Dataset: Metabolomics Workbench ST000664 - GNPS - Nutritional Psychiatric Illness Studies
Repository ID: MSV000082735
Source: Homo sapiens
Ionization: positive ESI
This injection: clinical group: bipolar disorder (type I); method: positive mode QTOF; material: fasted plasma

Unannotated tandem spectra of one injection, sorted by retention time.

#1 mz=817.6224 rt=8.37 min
|ProductMz|Rel. Int.|
|---:|---:|
|124.9998|3|
|184.0732|100|
|185.0764|35|
|186.0777|12|
|759.5699|8|
|799.6979|8|
|815.0787|3|

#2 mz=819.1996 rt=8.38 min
|ProductMz|Rel. Int.|
|---:|---:|
|124.9980|3|
|184.0729|100|
|185.0752|41|
|186.0777|20|
|187.0822|3|
|638.6245|4|
|640.6020|2|
|760.5563|4|
|760.5844|21|
|760.6282|2|
|761.5876|30|
|762.6252|4|
|763.5668|2|
|763.6188|3|
|800.6589|3|
|800.6865|10|
|813.6901|5|
|815.6968|19|
|816.0999|6|
|816.6976|12|
|816.7542|2|
|819.1898|2|

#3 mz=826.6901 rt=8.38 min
|ProductMz|Rel. Int.|
|---:|---:|
|184.0730|29|
|654.6144|13|
|768.5798|2|
|778.6077|31|
|815.6990|100|
|816.7057|7|

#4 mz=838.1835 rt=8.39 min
|ProductMz|Rel. Int.|
|---:|---:|
|614.6210|2|
|654.6143|66|
|655.6175|33|
|778.6088|100|
|779.6127|68|
|838.1832|15|

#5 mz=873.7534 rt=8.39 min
|ProductMz|Rel. Int.|
|---:|---:|
|184.0736|17|
|815.6993|100|
|873.7526|13|

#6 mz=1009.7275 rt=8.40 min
|ProductMz|Rel. Int.|
|---:|---:|
|184.0734|12|
|815.7004|100|
|1009.7286|22|

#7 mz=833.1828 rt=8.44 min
|ProductMz|Rel. Int.|
|---:|---:|
|184.0733|6|
|432.3531|1|
|492.3877|1|
|517.3588|2|
|614.6132|2|
|632.6069|2|
|654.5986|1|
|774.5701|1|
|774.6541|1|
|775.6234|1|
|775.6723|3|
|778.5919|1|
|789.5753|1|
|790.6132|1|
|803.6398|3|
|815.7145|3|
|816.6965|1|
|827.6905|2|
|828.5993|1|
|828.6707|1|
|828.7015|3|
|833.1730|100|

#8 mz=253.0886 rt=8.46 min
|ProductMz|Rel. Int.|
|---:|---:|
|59.0632|49|
|88.9369|3|
|114.9518|2|
|116.9683|75|
|134.9789|6|
|152.9889|3|
|195.0370|100|
|253.0925|10|

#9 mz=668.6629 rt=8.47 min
|ProductMz|Rel. Int.|
|---:|---:|
|59.0623|12|
|283.2594|1|
|311.2968|1|
|369.3541|11|
|371.3512|1|
|436.0208|1|
|442.0046|3|
|474.3793|1|
|650.5845|2|
|650.6180|1|
|650.6331|2|
|650.6533|7|
|668.6638|100|

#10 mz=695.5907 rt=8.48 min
|ProductMz|Rel. Int.|
|---:|---:|
|59.0624|5|
|407.2527|2|
|580.5377|100|
|695.5822|23|

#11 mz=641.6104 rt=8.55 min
|ProductMz|Rel. Int.|
|---:|---:|
|339.2898|12|
|340.2934|11|
|341.3051|15|
|342.3082|17|
|606.5533|100|
|624.5641|3|

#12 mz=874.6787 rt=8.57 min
|ProductMz|Rel. Int.|
|---:|---:|
|59.0632|6|
|184.0731|16|
|185.0741|2|
|195.0355|26|
|253.0891|98|
|575.5060|5|
|577.5204|3|
|601.5222|4|
|669.6274|2|
|680.6658|13|
|689.6463|4|
|691.5981|9|
|815.5950|43|
|815.6944|2|
|815.7196|2|
|816.6992|100|

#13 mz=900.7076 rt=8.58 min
|ProductMz|Rel. Int.|
|---:|---:|
|59.0625|5|
|184.0739|4|
|195.0357|18|
|253.0890|62|
|695.6293|6|
|706.6817|12|
|717.6180|23|
|840.7050|5|
|841.6071|100|
|842.6672|3|
|842.7063|3|

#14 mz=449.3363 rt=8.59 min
|ProductMz|Rel. Int.|
|---:|---:|
|59.0629|100|
|116.9695|15|
|195.0354|41|
|196.0384|31|
|197.0411|4|
|253.0921|18|
|255.0978|7|
|419.3349|24|
|428.3233|16|
|428.8360|30|
|449.3419|64|

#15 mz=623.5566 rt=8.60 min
|ProductMz|Rel. Int.|
|---:|---:|
|236.2370|11|
|237.2407|8|
|264.2684|16|
|265.2715|14|
|282.2812|2|
|283.2841|2|
|575.5972|3|
|587.5951|9|
|605.6065|100|

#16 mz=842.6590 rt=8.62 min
|ProductMz|Rel. Int.|
|---:|---:|
|116.9676|6|
|184.0723|43|
|185.0765|5|
|195.0354|100|
|237.0803|5|
|630.6193|3|
|648.6226|4|
|784.5800|13|
|824.6961|5|

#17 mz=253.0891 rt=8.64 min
|ProductMz|Rel. Int.|
|---:|---:|
|59.0629|46|
|88.9375|3|
|114.9520|2|
|116.9681|68|
|134.9777|6|
|152.9892|3|
|195.0361|100|
|253.0887|12|

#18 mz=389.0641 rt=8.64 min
|ProductMz|Rel. Int.|
|---:|---:|
|116.9679|30|
|134.9780|4|
|152.9900|2|
|195.0358|100|
|371.0550|21|
|389.0662|6|

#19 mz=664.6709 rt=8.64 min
|ProductMz|Rel. Int.|
|---:|---:|
|59.0628|20|
|266.2876|1|
|278.2834|3|
|279.2874|3|
|280.2915|1|
|297.2979|1|
|606.6220|4|
|616.6307|1|
|628.6248|2|
|629.5394|2|
|646.6394|13|
|647.5374|1|
|664.6714|100|

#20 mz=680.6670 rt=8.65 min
|ProductMz|Rel. Int.|
|---:|---:|
|59.0626|13|
|236.2337|2|
|381.3029|3|
|383.3140|5|
|407.3156|2|
|427.0083|4|
|435.3412|4|
|439.2039|2|
|495.2701|6|
|521.4595|2|
|551.3217|5|
|575.4889|1|
|575.5071|1|
|604.6072|6|
|607.3934|9|
|621.0300|3|
|622.6118|2|
|645.5762|2|
|662.6445|4|
|663.4466|17|
|663.4722|7|
|680.6644|100|

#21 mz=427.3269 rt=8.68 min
|ProductMz|Rel. Int.|
|---:|---:|
|59.0604|2|
|86.0987|2|
|104.1053|1|
|118.9281|2|
|162.9457|12|
|184.0755|6|
|217.0230|6|
|222.0155|2|
|232.9905|13|
|262.9780|5|
|264.2723|14|
|324.3270|8|
|324.9042|5|
|406.3296|2|
|418.3192|14|
|427.3293|100|

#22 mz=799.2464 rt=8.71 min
|ProductMz|Rel. Int.|
|---:|---:|
|59.0632|6|
|184.0724|5|
|217.0180|56|
|393.0397|3|
|411.0460|100|
|587.0540|13|
|605.0767|35|
|781.0942|4|
|799.2502|73|

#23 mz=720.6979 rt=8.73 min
|ProductMz|Rel. Int.|
|---:|---:|
|59.0624|10|
|184.0735|2|
|369.3527|2|
|579.5318|10|
|605.5396|1|
|626.6335|1|
|644.6292|5|
|660.5989|1|
|661.5309|1|
|662.6358|1|
|685.5854|1|
|703.5598|1|
|720.6954|100|

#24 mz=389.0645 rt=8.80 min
|ProductMz|Rel. Int.|
|---:|---:|
|116.9680|26|
|134.9778|4|
|152.9872|2|
|195.0360|100|
|371.0542|24|
|389.0659|7|

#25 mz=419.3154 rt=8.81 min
|ProductMz|Rel. Int.|
|---:|---:|
|57.0688|2|
|57.0774|2|
|71.0871|18|
|85.1008|36|
|149.0223|100|
|195.0491|17|
|253.9686|10|
|275.1641|26|
|293.1846|32|
|314.9467|11|
|314.9814|38|
|315.0000|41|
|401.2090|19|
|402.3420|25|

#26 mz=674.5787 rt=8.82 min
|ProductMz|Rel. Int.|
|---:|---:|
|117.0889|2|
|262.2502|3|
|288.2649|6|
|327.2741|1|
|389.3052|6|
|418.3276|7|
|432.3461|5|
|638.6138|6|
|656.6372|9|
|674.5884|100|

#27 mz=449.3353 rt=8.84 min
|ProductMz|Rel. Int.|
|---:|---:|
|59.0627|100|
|116.9689|10|
|133.0874|4|
|195.0389|33|
|196.0329|3|
|197.0410|13|
|214.1671|3|
|272.9670|9|
|428.3422|11|
|449.3363|71|

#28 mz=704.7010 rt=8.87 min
|ProductMz|Rel. Int.|
|---:|---:|
|59.0624|13|
|184.0729|46|
|185.0779|9|
|335.2174|10|
|335.2285|5|
|336.2277|7|
|337.2767|10|
|369.3527|6|
|383.3355|2|
|628.9813|6|
|669.5649|4|
|669.5924|9|
|687.5724|8|
|702.4122|3|
|704.6987|100|

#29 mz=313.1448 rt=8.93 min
|ProductMz|Rel. Int.|
|---:|---:|
|91.0556|81|
|121.0282|10|
|149.0227|100|
|205.0890|34|
|241.9284|3|
|295.2323|10|
|310.9565|3|
|313.1427|13|

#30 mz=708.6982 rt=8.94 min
|ProductMz|Rel. Int.|
|---:|---:|
|59.0628|36|
|264.2673|4|
|409.3305|2|
|411.3468|3|
|437.3616|1|
|463.3753|1|
|491.4094|2|
|519.4417|2|
|547.4698|1|
|575.5048|1|
|614.6251|1|
|632.6328|13|
|650.6447|3|
|706.4199|1|
|708.6944|100|

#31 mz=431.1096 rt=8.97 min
|ProductMz|Rel. Int.|
|---:|---:|
|116.9684|14|
|134.9784|4|
|152.9873|3|
|195.0360|71|
|237.0818|100|
|431.1129|10|

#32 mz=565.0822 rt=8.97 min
|ProductMz|Rel. Int.|
|---:|---:|
|116.9691|2|
|195.0356|23|
|268.9495|3|
|310.9977|5|
|329.0071|12|
|353.0440|3|
|371.0542|100|
|565.0809|8|

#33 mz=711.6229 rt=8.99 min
|ProductMz|Rel. Int.|
|---:|---:|
|59.0624|64|
|60.0635|6|
|264.2668|9|
|266.2709|12|
|283.2747|5|
|412.3507|5|
|614.6278|11|
|632.6336|68|
|633.6442|4|
|635.6389|14|
|650.5977|6|
|650.6283|4|
|650.6519|15|
|711.6260|100|

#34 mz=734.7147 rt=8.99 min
|ProductMz|Rel. Int.|
|---:|---:|
|59.0621|10|
|184.0714|18|
|435.3527|16|
|437.3607|57|
|439.3727|4|
|463.3767|10|
|463.3953|7|
|489.3875|17|
|491.4041|11|
|491.4224|8|
|517.4254|14|
|519.4332|9|
|545.4510|10|
|547.4806|11|
|573.4944|22|
|601.5193|12|
|617.6569|8|
|634.6536|6|
|635.6506|10|
|699.6000|12|
|717.5804|9|
|734.7129|100|

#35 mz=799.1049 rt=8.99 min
|ProductMz|Rel. Int.|
|---:|---:|
|184.0734|2|
|217.0177|57|
|393.0404|2|
|411.0458|100|
|587.0582|7|
|605.0733|29|
|694.6095|2|
|799.0991|16|

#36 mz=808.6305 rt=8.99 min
|ProductMz|Rel. Int.|
|---:|---:|
|184.0739|13|
|432.3498|12|
|450.3550|2|
|535.4310|3|
|563.4672|4|
|591.4901|3|
|625.5125|5|
|670.5671|3|
|746.5378|3|
|748.6116|100|
|749.5071|8|
|749.6103|6|
|791.6655|5|

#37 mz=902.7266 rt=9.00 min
|ProductMz|Rel. Int.|
|---:|---:|
|59.0626|7|
|195.0364|24|
|253.0894|100|
|603.5394|3|
|629.4852|2|
|708.6999|18|
|719.6398|3|
|843.6163|12|
|844.6663|2|
|867.7212|2|

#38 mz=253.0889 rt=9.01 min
|ProductMz|Rel. Int.|
|---:|---:|
|59.0632|44|
|88.9379|3|
|114.9521|2|
|116.9682|70|
|134.9789|6|
|152.9897|2|
|195.0370|100|
|253.0919|10|

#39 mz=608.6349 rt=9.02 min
|ProductMz|Rel. Int.|
|---:|---:|
|268.2992|24|
|286.3105|4|
|340.3565|8|
|590.6226|28|
|591.6047|1|
|608.6312|100|

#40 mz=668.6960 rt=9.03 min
|ProductMz|Rel. Int.|
|---:|---:|
|59.0623|7|
|339.2886|14|
|367.3251|2|
|369.3384|27|
|370.3578|9|
|397.3689|4|
|633.5824|100|
|650.6425|9|
|651.5593|4|
|668.6913|71|

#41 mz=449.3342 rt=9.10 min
|ProductMz|Rel. Int.|
|---:|---:|
|59.0639|100|
|116.9798|6|
|195.0355|16|
|196.0389|6|
|197.0382|30|
|254.0994|7|
|254.9872|2|
|283.1463|9|
|318.9793|5|
|414.2864|8|
|449.3353|79|

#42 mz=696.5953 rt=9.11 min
|ProductMz|Rel. Int.|
|---:|---:|
|161.1310|3|
|233.2302|3|
|293.2120|11|
|311.2220|13|
|328.3196|4|
|369.3515|100|
|397.3302|5|
|409.3397|3|
|423.3446|6|
|437.3662|4|
|439.3737|5|
|507.4341|4|
|549.4952|3|
|577.5223|4|
|579.5199|3|
|581.5436|32|
|678.6749|23|
|679.4520|3|
|679.5660|6|
|679.6576|4|
|686.6436|9|
|696.6035|91|

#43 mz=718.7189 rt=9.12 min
|ProductMz|Rel. Int.|
|---:|---:|
|59.0639|38|
|97.0781|11|
|184.0762|100|
|185.0761|15|
|337.2679|23|
|369.3327|5|
|385.3370|16|
|399.3295|22|
|417.3414|28|
|421.3579|22|
|480.3361|12|
|603.5255|13|
|603.5472|20|
|683.5878|57|
|701.6148|14|

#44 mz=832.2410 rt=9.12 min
|ProductMz|Rel. Int.|
|---:|---:|
|184.0745|6|
|207.0281|1|
|221.0833|3|
|266.9988|1|
|281.0539|6|
|295.1124|1|
|341.0237|2|
|355.0694|22|
|415.0290|2|
|415.0498|1|
|429.0874|3|
|503.1014|2|
|503.1296|1|
|520.4326|2|
|577.1251|2|
|599.4990|1|
|649.5215|1|
|686.6411|1|
|772.6093|2|
|773.4996|2|
|814.6713|1|
|832.2371|100|

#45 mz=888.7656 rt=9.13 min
|ProductMz|Rel. Int.|
|---:|---:|
|237.0835|5|
|261.2208|3|
|571.4750|5|
|573.4916|8|
|575.5006|10|
|577.5161|2|
|589.4777|4|
|590.4830|9|
|591.4886|9|
|592.5003|3|
|593.5054|3|
|597.4899|17|
|599.5075|7|
|601.5092|7|
|615.4914|2|
|617.5018|2|
|830.7007|18|
|835.7243|6|
|853.7274|100|
|871.7313|9|
|888.7593|77|

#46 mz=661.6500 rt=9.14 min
|ProductMz|Rel. Int.|
|---:|---:|
|346.3354|8|
|360.3541|7|
|626.6116|100|
|644.6242|3|
|661.6521|16|

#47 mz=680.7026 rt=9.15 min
|ProductMz|Rel. Int.|
|---:|---:|
|59.0625|12|
|233.2292|1|
|243.2035|1|
|287.2718|1|
|367.3406|1|
|369.3521|10|
|383.3215|1|
|439.2215|1|
|495.2648|4|
|551.3325|3|
|565.5247|1|
|607.3848|5|
|622.6452|2|
|645.5470|2|
|645.5710|1|
|645.5932|1|
|662.6474|1|
|662.6736|2|
|662.7017|1|
|663.4537|14|
|663.5509|1|
|680.6999|100|

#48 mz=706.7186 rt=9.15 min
|ProductMz|Rel. Int.|
|---:|---:|
|59.0625|13|
|147.1173|1|
|161.1358|1|
|184.0701|3|
|282.3118|1|
|303.2317|3|
|367.3456|2|
|369.3506|17|
|385.3447|6|
|407.3441|3|
|495.4336|1|
|523.4687|1|
|629.5287|3|
|647.5377|2|
|648.4556|4|
|671.5858|14|
|671.6214|3|
|688.6457|1|
|688.6883|2|
|689.5849|3|
|704.3714|1|
|706.7151|100|

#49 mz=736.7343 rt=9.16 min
|ProductMz|Rel. Int.|
|---:|---:|
|59.0624|11|
|179.0005|7|
|194.9911|2|
|431.2767|7|
|438.3680|2|
|439.3629|7|
|440.3856|2|
|449.3034|4|
|462.3576|5|
|463.3764|6|
|575.5031|3|
|576.5057|16|
|577.5079|21|
|629.2499|3|
|678.6306|6|
|683.5527|5|
|701.5769|37|
|701.6359|4|
|719.5377|4|
|719.5604|6|
|719.6096|7|
|736.7283|100|

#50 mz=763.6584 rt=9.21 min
|ProductMz|Rel. Int.|
|---:|---:|
|59.0632|8|
|184.0718|22|
|185.0752|6|
|264.2675|10|
|278.2799|2|
|370.3676|1|
|446.3721|2|
|447.3747|2|
|569.3900|2|
|628.6296|5|
|646.6470|66|
|664.6592|18|
|681.6152|8|
|705.5779|1|
|763.6497|100|

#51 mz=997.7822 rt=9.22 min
|ProductMz|Rel. Int.|
|---:|---:|
|59.0628|2|
|427.3566|2|
|429.3725|68|
|430.3795|10|
|445.3659|23|
|488.4341|4|
|503.4282|2|
|803.6297|2|
|937.5955|3|
|997.7812|100|

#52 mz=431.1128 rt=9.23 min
|ProductMz|Rel. Int.|
|---:|---:|
|116.9675|17|
|134.9790|3|
|195.0355|67|
|237.0823|100|
|431.1079|5|

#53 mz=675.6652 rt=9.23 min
|ProductMz|Rel. Int.|
|---:|---:|
|360.3527|78|
|640.6287|100|
|658.6395|4|
|675.6654|18|

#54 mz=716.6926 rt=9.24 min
|ProductMz|Rel. Int.|
|---:|---:|
|59.0627|36|
|716.6932|100|

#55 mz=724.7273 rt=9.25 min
|ProductMz|Rel. Int.|
|---:|---:|
|59.0628|21|
|60.0642|1|
|119.0845|1|
|227.1739|1|
|369.3569|4|
|425.3783|4|
|425.4103|2|
|451.3542|2|
|451.3842|2|
|484.2871|2|
|493.4245|2|
|648.6826|3|
|664.6502|6|
|664.6688|4|
|665.6581|3|
|665.6727|3|
|666.6884|8|
|706.7188|2|
|707.5087|1|
|707.6251|7|
|716.5906|1|
|724.7318|100|

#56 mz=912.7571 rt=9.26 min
|ProductMz|Rel. Int.|
|---:|---:|
|179.1439|1|
|253.0878|2|
|277.2124|3|
|339.2899|1|
|549.4800|1|
|575.5070|6|
|577.5093|2|
|589.4844|4|
|591.5010|4|
|597.4901|2|
|599.5043|9|
|601.5220|15|
|613.4836|15|
|615.4961|20|
|617.5162|6|
|625.5186|4|
|641.5089|1|
|824.6374|1|
|877.7354|9|
|894.7155|1|
|895.7390|37|
|912.7618|100|

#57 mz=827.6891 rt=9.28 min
|ProductMz|Rel. Int.|
|---:|---:|
|59.0614|4|
|168.9916|1|
|184.0733|10|
|227.1215|1|
|505.3180|1|
|522.4518|1|
|538.4858|3|
|680.6171|1|
|681.6190|3|
|681.6430|1|
|767.5458|2|
|767.5820|8|
|767.6234|2|
|768.6247|1|
|769.5934|12|
|810.6142|1|
|827.6865|100|

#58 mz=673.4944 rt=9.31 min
|ProductMz|Rel. Int.|
|---:|---:|
|358.3394|18|
|370.3563|3|
|638.6175|100|
|656.6199|6|

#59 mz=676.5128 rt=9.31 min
|ProductMz|Rel. Int.|
|---:|---:|
|360.3528|19|
|361.3564|20|
|640.6288|9|
|641.6302|100|
|659.6436|4|

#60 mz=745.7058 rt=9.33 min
|ProductMz|Rel. Int.|
|---:|---:|
|59.0599|1|
|70.0661|2|
|88.0772|28|
|184.0741|4|
|351.2135|1|
|439.3737|2|
|491.4149|2|
|639.6288|2|
|685.6216|1|
|745.7081|100|

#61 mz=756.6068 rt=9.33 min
|ProductMz|Rel. Int.|
|---:|---:|
|100.1118|1|
|184.0731|2|
|337.2422|20|
|355.2509|3|
|397.2931|2|
|416.3176|1|
|696.5851|34|
|714.5964|2|
|754.1636|1|
|756.6074|100|

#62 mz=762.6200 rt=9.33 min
|ProductMz|Rel. Int.|
|---:|---:|
|184.0725|5|
|463.3779|13|
|465.3931|52|
|491.4094|34|
|517.4211|8|
|519.4402|19|
|545.4539|26|
|547.4725|8|
|573.4845|27|
|575.5027|5|
|601.5191|13|
|680.6221|100|
|702.6010|6|
|745.6331|8|

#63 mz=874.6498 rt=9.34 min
|ProductMz|Rel. Int.|
|---:|---:|
|217.0184|46|
|575.4651|2|
|577.5148|2|
|601.5152|2|
|680.6201|100|
|857.7276|3|
|874.6492|88|
